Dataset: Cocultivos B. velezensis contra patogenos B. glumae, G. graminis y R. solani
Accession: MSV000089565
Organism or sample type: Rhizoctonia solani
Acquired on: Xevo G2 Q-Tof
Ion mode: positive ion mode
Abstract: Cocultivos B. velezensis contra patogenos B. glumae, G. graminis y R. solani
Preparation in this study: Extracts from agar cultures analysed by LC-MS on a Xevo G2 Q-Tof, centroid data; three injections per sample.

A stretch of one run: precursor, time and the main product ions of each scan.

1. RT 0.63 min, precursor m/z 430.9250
90.9801:100 158.9704:34 86.0983:33 173.1335:14 120.0876:9 282.8896:8 250.0628:8 268.0244:8 176.1107:8 109.0750:7

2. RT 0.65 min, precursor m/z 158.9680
130.0674:100 142.0667:26 115.0584:25 143.0758:24 117.0625:23 131.0728:19 77.0507:16 102.0363:10 116.0569:10 144.0866:10

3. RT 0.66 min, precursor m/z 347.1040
347.1038:100 120.0884:42 291.1947:41 116.0554:35 72.0839:25 111.0121:22 86.0992:22 230.1413:19 247.0955:19 207.0898:19

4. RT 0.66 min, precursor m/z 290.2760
88.0789:100 242.2539:73 118.0908:15 243.2577:11 89.0815:5 290.2765:2 74.0633:2

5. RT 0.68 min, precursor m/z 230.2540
70.0701:100 86.1011:64 183.0958:60 69.0689:56 230.2549:50 116.0562:46 187.0912:41 115.0587:34 154.0730:34 168.0708:30

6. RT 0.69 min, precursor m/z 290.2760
88.0791:100 242.2538:71 118.0900:13 243.2575:10 74.0632:3 89.0836:3

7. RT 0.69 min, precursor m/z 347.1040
347.1026:100 120.0871:52 158.1003:40 118.0635:37 86.1010:26 121.0630:23 132.0738:19 99.0532:19 130.0699:19 91.0569:18

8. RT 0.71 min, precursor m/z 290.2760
88.0792:100 242.2545:81 243.2582:15 118.0904:13 89.0813:4 74.0637:4 98.9766:3 272.2651:3 290.2774:2

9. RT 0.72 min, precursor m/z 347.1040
347.1050:100 80.0493:11 120.0835:11 185.0497:10 105.0738:10 196.0793:9 88.0261:9 158.0978:8 169.0848:8 211.1002:8

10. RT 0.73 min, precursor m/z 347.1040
347.1012:100 137.0595:28 86.0988:27 185.0462:26 154.1273:20 141.1191:18 157.0029:18 195.0996:18 117.0575:18 182.1600:16

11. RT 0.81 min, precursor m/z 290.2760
88.0788:100 242.2547:84 118.0915:16 243.2589:9 89.0827:5 134.0566:4 74.0652:4 91.0586:3 128.1403:3 136.0799:3

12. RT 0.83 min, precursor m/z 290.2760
88.0793:100 242.2553:81 243.2549:14 118.0891:13 290.2788:5 89.0822:5 74.0639:4 243.2686:4 272.2651:4 122.0854:3

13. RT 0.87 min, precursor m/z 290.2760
88.0795:100 242.2547:91 118.0909:20 136.0809:15 84.0478:8 243.2585:8 160.0756:5 88.0362:5 98.9784:4 79.0547:4

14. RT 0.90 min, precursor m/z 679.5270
679.5227:100 210.1553:83 209.1701:68 182.1582:21 336.2349:20 661.5123:18 326.2869:16 435.3421:13 452.3680:12 552.4565:10

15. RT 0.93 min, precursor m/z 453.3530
182.1589:100 100.1163:98 210.1550:77 209.1711:61 226.1975:25 453.3579:19 111.0481:16 139.0922:12 326.2897:12 183.1626:12

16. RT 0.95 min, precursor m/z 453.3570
182.1594:100 100.1163:93 209.1704:66 210.1563:58 111.0472:20 226.1979:16 453.3528:15 183.1623:15 326.2871:12 211.1553:12

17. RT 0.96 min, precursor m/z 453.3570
100.1155:100 182.1597:59 210.1539:43 209.1704:41 111.0479:13 226.1976:11 326.2850:11 453.3547:10 343.3159:7 227.1894:7

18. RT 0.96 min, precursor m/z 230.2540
84.0471:100 72.0827:39 115.0574:24 86.1001:17 118.0702:15 100.0798:15 130.0674:14 70.0666:12 86.0241:10 145.0663:10

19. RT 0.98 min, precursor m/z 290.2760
88.0791:100 242.2543:78 118.0899:12 243.2576:10 89.0814:3 74.0626:2

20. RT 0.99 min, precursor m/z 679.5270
210.1562:100 679.5255:97 209.1711:77 100.1156:39 182.1591:28 326.2873:22 336.2360:19 661.5140:19 452.3704:16 435.3427:16

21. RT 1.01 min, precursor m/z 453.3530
100.1160:100 182.1593:63 209.1693:40 210.1551:40 453.3562:15 326.2939:14 86.0985:12 111.0476:12 128.0747:11 226.2018:10

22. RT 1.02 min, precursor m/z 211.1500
70.0681:100 98.0629:45 138.1330:30 125.0732:23 154.0783:20 153.0708:17 86.0993:14 140.0571:11 114.0955:11 95.0715:7

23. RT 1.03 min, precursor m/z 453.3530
100.1154:100 210.1550:80 182.1584:70 209.1707:49 343.3179:15 111.0484:15 226.1939:12 326.2887:11 86.1004:11 183.1608:10

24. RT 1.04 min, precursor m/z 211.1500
70.0683:100 98.0632:46 138.1315:46 154.0776:37 125.0751:21 140.0535:19 114.0948:15 72.0484:13 86.1012:12 153.0702:11

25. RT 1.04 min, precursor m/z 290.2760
88.0794:100 242.2543:74 118.0907:14 243.2579:12 74.0631:4 290.2766:3 89.0821:3

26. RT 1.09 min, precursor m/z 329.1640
170.1595:100 114.0953:98 84.0486:34 301.1775:32 96.0889:17 120.0889:14 94.0689:12 232.1151:11 88.1190:10 302.1828:10

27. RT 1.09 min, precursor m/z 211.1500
70.0679:100 98.0634:51 167.0663:35 140.0545:33 154.0765:33 138.1328:30 86.0990:29 125.0747:25 153.0702:18 114.0953:11

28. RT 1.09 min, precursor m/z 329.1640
114.0948:100 170.1577:47 84.0470:31 301.1721:20 130.0676:17 83.0511:15 96.0845:10 158.1087:10 136.0811:9 86.1002:9

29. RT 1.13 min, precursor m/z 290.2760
88.0788:100 242.2551:87 118.0902:17 243.2576:15 89.0831:7 74.0626:4 130.9965:3 272.2651:2 290.2776:2

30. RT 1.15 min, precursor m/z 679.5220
679.5260:100 210.1558:93 209.1707:70 100.1149:38 182.1597:22 336.2364:18 326.2893:15 452.3709:15 661.5110:15 435.3417:14

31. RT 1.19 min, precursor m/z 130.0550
84.0476:100 91.0576:15 77.0410:8 102.0509:7 125.1425:6 115.0595:5 128.0699:4 122.9624:3 85.0524:3 86.0230:3

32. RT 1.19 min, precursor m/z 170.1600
84.0479:100 115.0593:27 113.0381:24 77.0412:17 130.0671:15 142.0692:14 134.0628:10 153.0798:9 73.0312:7 116.0563:7

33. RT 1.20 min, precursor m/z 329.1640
209.8784:100 198.9349:40 86.1037:28 216.9470:17 138.9677:16 170.1622:16 182.9318:16 114.0863:16 229.8939:16 227.8968:14

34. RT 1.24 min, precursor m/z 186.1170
84.0474:100 115.0543:13 85.0521:10 128.0638:7 140.0541:5 152.0681:4 129.0715:4 158.0935:3 141.0618:3 133.0163:3

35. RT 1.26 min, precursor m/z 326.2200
168.0855:100 212.1496:66 326.2183:37 209.8777:23 282.1540:18 169.0911:13 170.1004:12 213.1528:11 227.8914:10 283.1590:4

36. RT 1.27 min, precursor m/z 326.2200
168.0860:100 212.1487:72 209.8792:35 282.1566:26 326.2189:25 170.1011:17 213.1528:14 227.8913:12 283.1531:11 169.0922:8

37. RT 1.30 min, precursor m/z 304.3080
212.2427:100 205.0784:16 304.3114:15 213.2447:8 207.8782:7 261.0806:7 115.0570:5 175.0603:4 151.0540:3 159.0629:3

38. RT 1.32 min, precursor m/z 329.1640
209.8790:100 198.9319:30 162.9555:26 211.8719:25 228.8848:16 117.0723:14 154.8835:13 216.9438:12 227.8860:12 168.0712:12

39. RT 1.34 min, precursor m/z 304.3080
91.0572:100 212.2437:19 92.0609:11 170.0443:4 103.0539:3 192.1839:3 191.0913:3 155.0962:3 95.0903:3 213.2431:3

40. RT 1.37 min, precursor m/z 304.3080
91.0570:100 212.2382:22 83.0746:20 207.8834:17 147.1036:15 206.0921:12 103.0604:12 190.0866:11 120.0850:10 108.0777:8

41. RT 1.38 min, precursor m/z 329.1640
209.8788:100 227.8915:55 210.8802:44 120.0845:33 211.8782:23 245.8969:21 117.9430:21 160.0752:15 233.0713:13 91.0586:11

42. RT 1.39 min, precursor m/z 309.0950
206.0887:100 263.0872:64 209.8788:64 205.0819:53 207.0929:44 180.0859:26 227.8892:24 264.0929:18 235.0924:13 210.8800:12

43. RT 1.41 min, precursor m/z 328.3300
209.8793:100 227.8902:41 245.9031:19 211.8779:12 210.8794:10 198.9247:6 68.0618:5 242.9076:5 228.8899:5 229.8827:5

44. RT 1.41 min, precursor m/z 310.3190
209.8783:100 227.8922:27 210.8850:27 228.8866:7 208.8849:6 205.0825:6 250.9031:6 192.8746:6 207.0979:6 173.0956:6

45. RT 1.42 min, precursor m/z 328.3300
209.8801:100 227.8877:69 210.8786:20 245.9001:15 298.3072:11 125.1092:10 153.0800:10 79.0572:8 124.1175:8 167.9733:7

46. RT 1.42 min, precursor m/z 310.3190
209.8789:100 227.8894:37 210.8801:19 206.0838:8 250.9014:6 232.0552:5 211.8779:5 81.0732:4 194.0885:4 192.8717:4

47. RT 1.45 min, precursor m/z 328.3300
209.8786:100 227.8914:28 210.8797:17 228.8971:12 211.8729:9 149.9082:7 245.9055:7 198.9353:6 180.9237:5 208.9524:3

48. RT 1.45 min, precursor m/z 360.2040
212.1500:100 103.0574:55 168.0852:43 131.0526:28 107.0518:24 170.0950:24 167.0660:18 79.0573:18 146.0652:16 169.0894:16

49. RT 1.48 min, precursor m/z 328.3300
209.8784:100 227.8894:18 211.8724:10 198.9326:8 228.8907:8 144.0856:7 210.8758:7 98.0626:7 79.0528:6 250.8978:6

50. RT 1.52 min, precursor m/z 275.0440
184.0793:100 156.0860:100 129.0737:88 133.9156:48 128.0656:47 130.0702:40 127.0559:34 115.0565:31 132.9107:30 154.0710:28

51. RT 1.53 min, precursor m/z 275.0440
129.0737:100 184.0823:89 156.0851:78 128.0671:33 118.0666:27 130.0706:25 132.9077:22 157.0858:21 133.9148:17 166.0695:16

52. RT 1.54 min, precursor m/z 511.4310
170.1582:100 198.1537:48 182.1584:26 210.1571:20 171.1613:14 100.1159:8 199.1546:5 297.2731:5 88.1189:5 314.2841:5

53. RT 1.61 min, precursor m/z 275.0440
133.9131:100 149.9105:52 184.0800:46 132.9070:43 156.0836:39 116.0556:32 128.0628:32 201.0578:25 167.9258:24 151.9210:23

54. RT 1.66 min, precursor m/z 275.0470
133.9172:100 132.9065:61 156.0845:57 149.9135:48 150.9188:40 167.9238:31 167.9942:25 184.0773:21 195.9182:20 202.0838:18

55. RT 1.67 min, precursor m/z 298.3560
298.3554:100 158.1947:55 186.2278:33 156.1802:5 107.0922:4 184.2108:4 187.2275:4 116.0587:4 97.0342:3 86.1100:3

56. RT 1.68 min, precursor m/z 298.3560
298.3544:100 158.1964:51 186.2267:44 187.2322:9 156.1830:6 184.2034:6 153.0756:6 117.0652:4 159.1997:4 106.0773:3

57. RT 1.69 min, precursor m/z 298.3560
298.3532:100 158.1943:39 186.2279:32 119.0883:14 159.1978:10 193.1118:4 147.0961:4 195.1059:3 207.0477:3 91.0586:3

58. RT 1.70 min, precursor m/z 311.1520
209.8803:100 210.8803:67 227.8860:40 228.8967:26 167.0638:14 211.8889:14 212.8806:11 192.8764:10 225.8777:10 180.0986:9

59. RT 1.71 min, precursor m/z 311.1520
209.8818:100 210.8789:42 211.8821:36 227.8895:36 228.8916:35 167.0561:16 245.9020:14 140.0512:12 198.9339:11 167.0690:10

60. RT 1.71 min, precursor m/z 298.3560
298.3550:100 158.1943:23 186.2291:22 156.1901:14 127.0567:13 98.9759:9 103.0581:9 187.2348:6 133.1030:6 282.7734:5

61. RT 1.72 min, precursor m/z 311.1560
210.8827:100 209.8815:95 227.8908:37 211.8774:32 198.9308:17 119.0731:13 210.9395:10 228.9082:10 292.3027:10 185.0865:10

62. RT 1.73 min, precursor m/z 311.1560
209.8806:100 210.8824:98 227.8898:45 229.8852:13 91.0561:12 194.1053:12 228.8957:12 153.0715:11 212.8804:9 194.8696:8

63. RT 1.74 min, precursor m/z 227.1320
183.0958:100 115.0564:34 184.0992:19 168.0694:14 152.0664:12 227.1296:12 91.0558:12 118.0683:12 96.9589:9 112.8503:8

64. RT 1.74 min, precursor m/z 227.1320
183.0941:100 115.0564:80 120.9731:19 168.0658:19 138.9698:13 182.0847:12 114.0519:10 152.0605:10 142.0741:10 184.1141:9

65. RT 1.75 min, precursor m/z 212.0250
167.9990:100 135.0179:81 136.0253:39 124.0262:28 165.9834:22 109.0145:22 108.0077:13 169.0010:10 110.0206:10 92.0529:8

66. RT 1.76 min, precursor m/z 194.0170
165.9840:100 138.9577:50 194.0183:26 122.0125:22 156.9641:20 136.0244:19 167.9971:18 108.0017:15 135.0187:11 107.0466:10

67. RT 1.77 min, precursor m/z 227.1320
183.0941:100 115.0615:25 115.0507:20 142.0735:13 170.0866:12 156.0808:12 119.9797:9 128.0606:8 129.0641:8 167.0913:8

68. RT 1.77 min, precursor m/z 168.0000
135.0176:100 136.0246:33 109.0142:30 124.0268:22 108.0068:19 167.9984:16 110.0227:12 77.0416:11 134.0095:8 80.0531:7

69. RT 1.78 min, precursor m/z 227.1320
183.1002:100 115.0575:33 168.0764:23 184.1073:18 227.1298:14 182.0891:9 139.0486:7 130.9022:7 67.0285:7 214.0710:6

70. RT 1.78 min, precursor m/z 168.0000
135.0177:100 136.0238:35 109.0141:33 108.0057:23 124.0252:20 167.9988:16 110.0219:10 77.0418:10 80.0525:9 92.0509:5

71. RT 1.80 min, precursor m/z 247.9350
132.9093:100 149.9111:100 150.9169:45 167.9194:43 124.0909:21 138.9660:19 120.9575:16 168.9352:14 210.1602:10 234.1132:9

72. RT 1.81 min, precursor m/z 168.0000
135.0179:100 109.0132:34 108.0058:23 124.0263:21 136.0247:20 167.9980:14 110.0200:7 134.0097:4 133.0055:4 165.0688:4

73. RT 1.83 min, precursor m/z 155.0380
111.0478:100 155.0406:20 127.0482:16 96.0096:12 153.0744:9 111.0748:5 115.0577:4 125.9169:4 99.0431:4 126.0446:4

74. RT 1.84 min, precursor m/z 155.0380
111.0458:100 71.0159:40 112.0531:19 69.0022:16 155.0416:12 72.9400:10 128.0660:9 85.0314:6 81.0606:5 65.0421:5

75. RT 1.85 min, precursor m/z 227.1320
183.0998:100 115.0566:28 155.0629:21 141.0581:19 168.0704:17 129.0656:10 170.0776:10 138.0421:9 103.0618:9 169.0740:8

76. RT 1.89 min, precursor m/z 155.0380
111.0483:100 72.9397:32 71.0170:31 128.0620:16 155.0368:16 127.0599:15 129.0723:10 68.9970:8 69.0052:7 99.0488:6

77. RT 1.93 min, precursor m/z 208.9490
96.9660:100 120.9565:41 91.0612:34 77.0439:30 146.0659:29 107.0677:23 107.0911:22 165.0748:21 138.9612:16 161.9544:14

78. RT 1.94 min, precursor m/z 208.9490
96.9654:100 91.0537:37 165.0754:30 152.0636:22 120.0523:17 138.9670:16 119.0517:15 103.0640:14 55.9378:13 128.0661:13

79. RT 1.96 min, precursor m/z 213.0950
91.0576:100 119.0524:26 165.0703:25 152.0687:20 151.0612:15 176.0639:15 141.0746:10 177.0737:8 181.0676:7 197.0667:7

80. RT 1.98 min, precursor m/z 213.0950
91.0580:100 119.0535:75 165.0757:33 152.0684:22 176.0661:10 154.0754:8 151.0558:7 127.0543:7 120.0580:7 115.0572:5

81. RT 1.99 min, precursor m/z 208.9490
91.0572:100 96.9638:72 119.0538:49 165.0761:36 154.8992:22 152.0697:22 176.0659:13 198.0721:13 115.0584:12 120.9596:11

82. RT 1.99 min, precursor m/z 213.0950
91.0572:100 119.0533:35 165.0753:22 152.0649:20 176.0650:10 92.0610:7 197.0645:6 166.0771:6 120.0601:5 153.0723:5

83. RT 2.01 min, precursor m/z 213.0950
91.0578:100 119.0528:66 165.0743:26 152.0683:20 176.0690:18 115.0570:14 151.0591:9 197.0688:8 177.0661:7 92.0605:6

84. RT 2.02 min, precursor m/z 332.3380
240.2735:100 241.2779:36 258.8992:12 192.8897:8 217.8445:8 325.7723:5 151.8992:5 144.9249:4 153.0518:3 150.0192:3

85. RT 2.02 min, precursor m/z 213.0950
91.0575:100 119.0547:36 165.0714:23 152.0668:13 92.0597:11 177.0724:9 176.0697:9 128.0643:8 65.0430:7 141.0745:7

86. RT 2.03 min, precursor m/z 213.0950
91.0571:100 119.0539:41 165.0739:17 127.0567:15 128.0639:11 151.0580:10 65.0434:9 140.0564:7 152.0670:7 167.0677:6

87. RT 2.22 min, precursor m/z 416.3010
219.1806:100 203.1486:24 220.1855:11 91.0572:5 204.1510:4 119.0903:2

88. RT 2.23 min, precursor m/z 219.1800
120.9576:100 138.9664:44 80.0536:20 128.0606:19 159.0823:17 118.0409:16 149.0301:16 122.9564:15 146.0609:15 91.0571:8

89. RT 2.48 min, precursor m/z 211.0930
169.0796:100 193.0811:56 115.0574:53 140.0546:43 167.0656:24 168.0735:22 192.0761:21 96.9652:13 166.0665:12 170.0767:12

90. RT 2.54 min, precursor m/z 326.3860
326.3845:100 186.2266:58 209.8781:49 227.8872:24 198.9362:18 187.2316:7 245.9026:4 184.2122:4 228.8912:3 216.9473:3

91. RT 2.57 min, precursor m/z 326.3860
326.3860:100 186.2264:56 209.8778:35 198.9377:17 227.8876:15 210.8823:5 184.2128:5 226.9385:3 85.1025:3 176.8974:3

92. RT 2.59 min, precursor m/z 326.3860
326.3855:100 209.8784:75 186.2254:62 227.8902:37 198.9366:30 210.8798:12 187.2294:11 180.9286:8 245.8965:7 132.9140:6

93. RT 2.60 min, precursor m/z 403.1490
373.1005:100 374.1031:16 183.0357:12 301.0818:11 211.0298:11 327.0927:10 345.1044:6 330.0783:6 358.0782:5 313.0778:5

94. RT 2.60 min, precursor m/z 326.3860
209.8793:100 326.3850:72 186.2274:49 227.8900:45 198.9363:39 180.9227:13 210.8777:12 245.9026:10 192.8843:5 157.1006:5

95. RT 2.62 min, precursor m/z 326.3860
209.8797:100 227.8906:36 326.3838:29 198.9373:25 186.2271:16 210.8823:15 180.9267:10 156.0773:6 216.9457:4 187.2298:4

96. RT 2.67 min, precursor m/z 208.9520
120.9565:100 138.9662:44 104.9634:31 78.9925:18 141.0683:17 96.9640:16 158.0972:10 156.9793:9 122.9510:8 121.0732:8

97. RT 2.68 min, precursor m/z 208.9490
120.9576:100 138.9674:34 96.9658:24 122.9507:14 104.9606:13 98.0199:10 122.9710:9 139.0199:8 121.9595:8 156.9712:7

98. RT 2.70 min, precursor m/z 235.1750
138.9665:100 120.9577:79 104.9631:46 150.9696:40 166.9653:35 122.9638:25 132.9089:24 115.0589:24 163.0789:18 88.9654:16

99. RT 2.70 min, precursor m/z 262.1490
246.1196:100 247.1248:35 262.1511:28 186.0956:21 187.1043:19 203.1353:16 232.1009:16 146.0999:6 145.0701:6 188.1104:5

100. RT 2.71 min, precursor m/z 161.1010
131.0536:100 121.0676:50 105.0726:47 91.0571:42 145.0692:41 103.0577:41 115.0577:40 77.0430:34 127.0576:30 146.0766:30

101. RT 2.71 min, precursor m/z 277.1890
179.1120:100 235.1757:93 133.9156:28 132.9075:16 163.0789:15 236.1804:14 149.9122:13 219.1435:12 123.0473:11 217.1655:10

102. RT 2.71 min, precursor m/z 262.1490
246.1193:100 247.1254:24 262.1511:19 187.1041:16 186.0965:13 203.1344:12 232.1017:12 206.0878:5 205.0798:5 146.1018:4

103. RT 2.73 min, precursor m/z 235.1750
104.9618:100 138.9697:66 120.9592:56 133.9128:41 150.9679:40 148.9521:20 121.0890:18 106.9615:16 147.0812:16 135.9960:16

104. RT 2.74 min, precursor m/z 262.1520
246.1187:100 247.1255:33 262.1508:28 187.1041:16 203.1349:15 232.1032:15 186.0961:11 146.0995:5 202.1291:4 188.1110:4

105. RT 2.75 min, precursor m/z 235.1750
120.9565:100 104.9630:83 138.9698:55 150.9700:41 109.0309:33 121.9586:33 166.9636:30 122.9750:29 132.9102:16 179.1089:15

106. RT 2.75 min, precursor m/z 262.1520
246.1193:100 247.1254:32 262.1503:28 187.1028:19 203.1362:17 232.1028:14 186.0954:13 188.1110:5 248.1275:5 202.1285:4

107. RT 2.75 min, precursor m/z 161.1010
131.0533:100 105.0731:64 145.0697:57 121.0694:50 91.0571:49 103.0583:42 115.0581:38 146.0770:36 128.0659:33 127.0587:29

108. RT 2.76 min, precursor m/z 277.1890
179.1122:100 235.1763:95 219.1434:15 236.1804:14 217.1643:13 163.0811:10 180.1168:9 123.0487:9 149.9125:8 133.9157:6

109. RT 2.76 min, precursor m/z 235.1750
120.9585:100 138.9678:75 104.9607:56 132.9601:22 122.9688:20 150.9650:20 149.9154:20 149.0195:18 133.9132:15 132.9106:10

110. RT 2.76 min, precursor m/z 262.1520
246.1189:100 247.1247:36 262.1506:24 203.1365:14 187.1037:14 232.1027:13 186.0962:11 146.1019:6 188.1109:4 206.0871:4

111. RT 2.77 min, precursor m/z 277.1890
179.1111:100 235.1750:94 219.1445:14 217.1643:12 133.9154:11 236.1777:11 132.9084:7 198.9354:7 163.0776:7 149.9125:6

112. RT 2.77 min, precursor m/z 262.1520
246.1191:100 247.1238:36 262.1503:31 203.1359:17 187.1050:13 232.1027:13 186.0949:10 206.0854:4 248.1289:4 202.1283:4

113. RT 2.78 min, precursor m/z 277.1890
235.1767:100 179.1118:89 133.9159:17 219.1457:13 132.9081:12 150.9183:10 180.1164:10 163.0773:9 123.0471:9 149.9101:8

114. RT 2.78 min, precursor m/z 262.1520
246.1198:100 247.1249:36 262.1504:29 232.1025:15 187.1036:14 203.1370:14 186.0960:11 188.1119:6 172.0824:5 145.0693:4

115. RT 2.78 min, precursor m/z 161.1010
131.0534:100 91.0586:49 105.0731:47 115.0586:39 103.0571:39 146.0775:37 128.0648:36 145.0686:35 121.0687:33 77.0422:25

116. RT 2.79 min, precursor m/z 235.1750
120.9576:100 138.9691:62 104.9602:49 122.9740:41 132.9568:39 150.9698:39 166.9545:21 150.9215:15 91.0579:13 129.0676:12

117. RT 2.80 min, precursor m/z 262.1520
246.1193:100 247.1250:28 262.1498:23 203.1346:16 232.1031:15 187.1051:13 186.0969:9 146.1004:9 188.1089:5 248.1323:5

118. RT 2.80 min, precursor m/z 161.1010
131.0535:100 145.0686:78 121.0674:67 105.0728:60 115.0587:55 103.0574:51 127.0578:51 77.0413:46 117.0748:44 146.0755:43
